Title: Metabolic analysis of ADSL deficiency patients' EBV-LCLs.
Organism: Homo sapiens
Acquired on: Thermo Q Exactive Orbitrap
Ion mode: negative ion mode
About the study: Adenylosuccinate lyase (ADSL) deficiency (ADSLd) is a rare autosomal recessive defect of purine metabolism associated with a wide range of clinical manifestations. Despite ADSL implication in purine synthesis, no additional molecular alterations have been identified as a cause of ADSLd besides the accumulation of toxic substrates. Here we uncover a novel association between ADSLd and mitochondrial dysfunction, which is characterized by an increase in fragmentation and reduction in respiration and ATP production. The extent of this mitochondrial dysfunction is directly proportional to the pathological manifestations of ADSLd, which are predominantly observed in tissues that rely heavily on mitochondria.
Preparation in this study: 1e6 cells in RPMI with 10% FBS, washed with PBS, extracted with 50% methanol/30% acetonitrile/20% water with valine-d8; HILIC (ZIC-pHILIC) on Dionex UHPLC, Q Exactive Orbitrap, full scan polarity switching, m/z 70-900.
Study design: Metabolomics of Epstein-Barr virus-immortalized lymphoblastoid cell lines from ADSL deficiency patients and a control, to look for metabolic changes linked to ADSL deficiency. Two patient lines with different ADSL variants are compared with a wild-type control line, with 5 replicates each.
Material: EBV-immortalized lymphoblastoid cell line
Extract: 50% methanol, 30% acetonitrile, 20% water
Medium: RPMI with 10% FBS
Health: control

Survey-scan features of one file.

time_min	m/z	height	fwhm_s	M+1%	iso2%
13.76	187.061	8.0e4	92	-	-
13.78	98.967	2.1e5	273	-	-
13.78	125.900	1.1e5	13	-	-
13.83	129.092	5.6e5	19	-	-
13.83	504.930	1.7e5	23	26	25
13.83	300.885	1.2e5	89	-	-
13.83	238.109	9.9e4	209	-	-
13.83	219.187	9.3e4	77	-	-
13.83	402.834	7.2e4	55	-	-
13.83	96.965	7.0e4	12	-	-
13.83	152.072	6.5e4	275	-	-
13.83	249.171	6.2e4	52	-	-
13.85	98.025	4.3e5	8	-	-
13.85	504.946	7.1e4	14	-	-
13.87	78.959	7.6e5	27	-	-
13.87	196.895	6.4e5	6	-	-
13.87	134.895	4.4e5	5	-	-
13.87	85.030	3.4e5	35	-	-
13.87	178.844	2.6e5	6	-	-
13.87	273.883	1.9e5	19	-	-
13.87	118.927	1.2e5	5	-	-
13.87	274.881	1.2e5	5	-	-
13.87	350.861	9.1e4	14	-	-
13.89	117.019	3.3e5	258	-	-
13.89	230.530	9.1e4	9	-	-
13.91	123.902	3.9e5	19	-	-
13.91	125.900	1.2e5	12	-	-
13.93	80.917	3.3e5	40	-	-
13.93	78.919	3.0e5	13	-	-
13.93	170.943	1.1e5	10	-	-
13.95	422.088	6.3e4	9	-	-
13.98	98.025	4.8e5	12	-	-
14.00	102.056	7.3e5	14	-	-
14.00	144.976	6.5e5	47	-	-
14.06	133.014	5.6e5	10	-	-
14.06	129.092	5.4e5	21	-	-
14.06	125.900	1.2e5	24	-	-
14.06	118.051	6.5e4	56	-	-
14.08	134.047	5.0e5	22	-	-
14.08	78.919	3.1e5	14	-	-
